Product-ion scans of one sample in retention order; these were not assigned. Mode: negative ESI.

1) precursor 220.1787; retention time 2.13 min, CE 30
mz=59.014 int=425
mz=61.988 int=40
mz=123.902 int=51
mz=135.030 int=32
mz=154.947 int=129
mz=172.958 int=122
mz=178.985 int=56
mz=220.179 int=999

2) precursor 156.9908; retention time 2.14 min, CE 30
mz=59.014 int=999
mz=154.947 int=126

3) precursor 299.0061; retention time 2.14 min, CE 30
mz=59.014 int=999
mz=174.992 int=140
mz=217.003 int=546
mz=218.006 int=48
mz=232.925 int=50
mz=239.059 int=66
mz=297.153 int=97
mz=297.244 int=96

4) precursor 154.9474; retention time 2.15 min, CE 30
mz=59.014 int=999
mz=154.947 int=473

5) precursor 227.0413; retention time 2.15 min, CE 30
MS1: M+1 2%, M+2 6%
mz=59.014 int=999

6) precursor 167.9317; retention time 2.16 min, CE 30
mz=61.988 int=756
mz=76.970 int=52
mz=82.954 int=999
mz=84.951 int=106
mz=125.097 int=69
mz=149.009 int=60

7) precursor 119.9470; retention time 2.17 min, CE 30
mz=59.014 int=226
mz=61.988 int=999
mz=93.035 int=51

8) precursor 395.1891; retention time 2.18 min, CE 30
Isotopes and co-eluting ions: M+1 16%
mz=61.988 int=257
mz=232.925 int=132
mz=254.907 int=614
mz=294.889 int=112
mz=299.202 int=999
mz=300.205 int=239
mz=311.170 int=151
mz=314.874 int=112
mz=315.872 int=102
mz=316.870 int=101

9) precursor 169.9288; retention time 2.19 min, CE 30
mz=61.988 int=999
mz=82.954 int=736
mz=84.951 int=697
mz=125.097 int=108

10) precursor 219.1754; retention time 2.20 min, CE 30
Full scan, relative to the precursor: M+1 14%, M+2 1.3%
mz=59.014 int=139
mz=60.017 int=15
mz=61.988 int=10
mz=135.030 int=8
mz=154.947 int=20
mz=172.958 int=19
mz=174.992 int=42
mz=175.996 int=13
mz=217.003 int=20
mz=219.175 int=999

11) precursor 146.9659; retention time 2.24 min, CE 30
mz=61.988 int=999

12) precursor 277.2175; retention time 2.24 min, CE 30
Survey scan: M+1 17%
mz=59.014 int=72
mz=61.988 int=917
mz=176.929 int=216
mz=194.940 int=197
mz=232.924 int=67
mz=233.925 int=55
mz=234.922 int=55
mz=277.217 int=999

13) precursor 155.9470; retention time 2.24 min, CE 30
mz=59.014 int=999

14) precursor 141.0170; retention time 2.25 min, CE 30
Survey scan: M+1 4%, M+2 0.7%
mz=59.014 int=999

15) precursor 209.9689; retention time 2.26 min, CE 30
mz=61.988 int=98
mz=96.960 int=108
mz=124.991 int=999
mz=127.002 int=44
mz=154.947 int=56
mz=167.020 int=73
mz=172.958 int=71

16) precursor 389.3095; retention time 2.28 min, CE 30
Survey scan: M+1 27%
mz=59.014 int=999
mz=61.988 int=84
mz=299.027 int=43

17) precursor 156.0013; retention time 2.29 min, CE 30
mz=59.014 int=999

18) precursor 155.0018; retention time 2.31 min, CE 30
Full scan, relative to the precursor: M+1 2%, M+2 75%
mz=59.014 int=999

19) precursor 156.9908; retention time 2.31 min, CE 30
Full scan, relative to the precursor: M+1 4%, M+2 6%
mz=59.014 int=999
mz=154.947 int=47

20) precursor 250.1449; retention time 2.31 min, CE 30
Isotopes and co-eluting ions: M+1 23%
mz=55.952 int=18
mz=165.040 int=26
mz=184.002 int=46
mz=214.915 int=54
mz=232.925 int=166
mz=248.081 int=27
mz=250.145 int=999

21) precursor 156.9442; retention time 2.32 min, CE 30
mz=59.014 int=999
mz=154.947 int=52

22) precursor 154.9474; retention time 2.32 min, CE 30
mz=59.014 int=999
mz=154.947 int=433

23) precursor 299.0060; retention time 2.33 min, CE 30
mz=59.014 int=999
mz=174.992 int=114
mz=217.003 int=502
mz=218.006 int=44
mz=232.925 int=45
mz=239.060 int=54
mz=297.153 int=115
mz=297.244 int=103

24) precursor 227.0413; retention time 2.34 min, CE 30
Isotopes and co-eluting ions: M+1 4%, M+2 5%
mz=59.014 int=999

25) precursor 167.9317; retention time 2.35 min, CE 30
mz=61.988 int=752
mz=76.970 int=54
mz=82.954 int=999
mz=84.951 int=113
mz=125.097 int=65
mz=149.009 int=59

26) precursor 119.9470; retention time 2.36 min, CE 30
mz=59.014 int=187
mz=61.988 int=999
mz=93.035 int=51

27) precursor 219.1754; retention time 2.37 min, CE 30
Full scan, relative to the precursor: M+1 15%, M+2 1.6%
mz=59.014 int=174
mz=60.017 int=13
mz=61.988 int=8
mz=154.947 int=22
mz=172.958 int=30
mz=174.992 int=50
mz=175.996 int=15
mz=178.985 int=8
mz=217.003 int=24
mz=219.175 int=999

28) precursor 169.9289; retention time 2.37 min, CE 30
mz=61.988 int=999
mz=82.954 int=739
mz=84.951 int=711
mz=125.097 int=109

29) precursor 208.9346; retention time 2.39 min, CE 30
mz=59.014 int=45
mz=61.988 int=101
mz=96.960 int=109
mz=124.991 int=999
mz=127.001 int=42
mz=154.947 int=45
mz=167.021 int=58
mz=172.957 int=61
mz=207.012 int=40

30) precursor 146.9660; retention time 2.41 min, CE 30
mz=61.988 int=999

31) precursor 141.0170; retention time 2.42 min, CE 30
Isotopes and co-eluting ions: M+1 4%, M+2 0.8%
mz=59.014 int=999

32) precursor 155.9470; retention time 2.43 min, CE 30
mz=59.014 int=999

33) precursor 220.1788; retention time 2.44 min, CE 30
mz=59.014 int=451
mz=61.988 int=47
mz=112.985 int=42
mz=123.902 int=86
mz=154.947 int=93
mz=172.958 int=108
mz=178.986 int=95
mz=220.179 int=999

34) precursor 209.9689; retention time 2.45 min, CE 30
mz=59.014 int=46
mz=61.988 int=110
mz=96.960 int=112
mz=124.991 int=999
mz=154.947 int=72
mz=167.020 int=56
mz=172.958 int=76

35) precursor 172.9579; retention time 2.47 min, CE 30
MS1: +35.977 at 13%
mz=154.947 int=999
mz=155.947 int=121
mz=172.958 int=137

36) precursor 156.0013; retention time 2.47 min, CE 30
mz=59.014 int=999

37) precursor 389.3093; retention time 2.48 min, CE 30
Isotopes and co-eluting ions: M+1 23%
mz=59.014 int=999
mz=61.988 int=83

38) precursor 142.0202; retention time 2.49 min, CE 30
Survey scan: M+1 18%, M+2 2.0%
mz=59.014 int=999

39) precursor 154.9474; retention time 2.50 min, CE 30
mz=59.014 int=999
mz=154.947 int=541

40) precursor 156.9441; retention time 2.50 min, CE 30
mz=59.014 int=999
mz=154.947 int=152

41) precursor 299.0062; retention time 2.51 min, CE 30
mz=59.014 int=999
mz=61.988 int=46
mz=174.992 int=120
mz=217.003 int=544
mz=218.006 int=46
mz=232.924 int=50
mz=239.060 int=63
mz=297.153 int=117
mz=297.244 int=128

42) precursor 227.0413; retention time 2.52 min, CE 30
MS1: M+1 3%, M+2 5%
mz=59.014 int=999

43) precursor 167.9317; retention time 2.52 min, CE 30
mz=61.988 int=765
mz=76.970 int=56
mz=82.954 int=999
mz=84.951 int=97
mz=125.097 int=67
mz=149.009 int=56

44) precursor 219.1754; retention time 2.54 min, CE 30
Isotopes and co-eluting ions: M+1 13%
mz=59.014 int=157
mz=60.017 int=16
mz=61.988 int=8
mz=154.948 int=15
mz=172.957 int=23
mz=174.992 int=53
mz=175.996 int=13
mz=178.986 int=8
mz=217.003 int=27
mz=219.175 int=999

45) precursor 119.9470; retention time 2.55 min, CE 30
mz=59.014 int=176
mz=61.988 int=999
mz=93.035 int=62

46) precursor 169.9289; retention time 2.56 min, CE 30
mz=61.988 int=999
mz=82.954 int=714
mz=84.951 int=715
mz=125.097 int=109

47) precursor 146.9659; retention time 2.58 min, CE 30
mz=61.988 int=999

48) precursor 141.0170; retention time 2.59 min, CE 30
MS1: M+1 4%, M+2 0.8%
mz=59.014 int=999

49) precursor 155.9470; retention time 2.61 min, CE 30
mz=59.014 int=999

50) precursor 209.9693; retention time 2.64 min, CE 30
mz=61.988 int=102
mz=96.960 int=123
mz=124.991 int=999
mz=154.947 int=68
mz=167.020 int=44
mz=172.958 int=84

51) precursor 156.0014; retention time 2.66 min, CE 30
mz=59.014 int=999

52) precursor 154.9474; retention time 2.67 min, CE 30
mz=59.014 int=999
mz=154.947 int=537

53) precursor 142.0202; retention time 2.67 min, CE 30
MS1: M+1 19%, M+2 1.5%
mz=59.014 int=999

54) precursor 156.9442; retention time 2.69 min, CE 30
mz=59.014 int=999
mz=154.947 int=163

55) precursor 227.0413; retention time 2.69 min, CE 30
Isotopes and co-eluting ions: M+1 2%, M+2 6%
mz=59.014 int=999
mz=167.020 int=40

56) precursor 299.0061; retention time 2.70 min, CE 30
mz=59.014 int=999
mz=61.988 int=47
mz=174.992 int=140
mz=217.003 int=614
mz=218.007 int=46
mz=232.925 int=41
mz=239.060 int=45
mz=297.154 int=118
mz=297.244 int=118

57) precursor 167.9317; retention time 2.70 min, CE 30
mz=61.988 int=756
mz=76.970 int=54
mz=82.954 int=999
mz=84.951 int=97
mz=125.097 int=65
mz=149.009 int=47

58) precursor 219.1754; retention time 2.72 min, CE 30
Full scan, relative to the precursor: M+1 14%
mz=59.014 int=146
mz=60.017 int=15
mz=61.988 int=9
mz=154.947 int=14
mz=172.958 int=30
mz=174.992 int=40
mz=175.996 int=14
mz=178.985 int=9
mz=217.003 int=26
mz=219.175 int=999

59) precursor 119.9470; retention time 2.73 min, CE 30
mz=59.014 int=227
mz=61.988 int=999
mz=93.035 int=54

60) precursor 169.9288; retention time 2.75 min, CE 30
mz=61.988 int=999
mz=82.954 int=792
mz=84.951 int=776
mz=125.097 int=110
mz=153.092 int=47

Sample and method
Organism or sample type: Homo sapiens
Mass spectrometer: Thermo Q Exactive Orbitrap
Preparation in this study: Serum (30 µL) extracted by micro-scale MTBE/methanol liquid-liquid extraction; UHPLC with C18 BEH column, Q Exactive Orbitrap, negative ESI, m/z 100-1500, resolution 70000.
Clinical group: healthy control
Material: blood serum
Sample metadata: sample source: Blood serum; treatment: C
Title: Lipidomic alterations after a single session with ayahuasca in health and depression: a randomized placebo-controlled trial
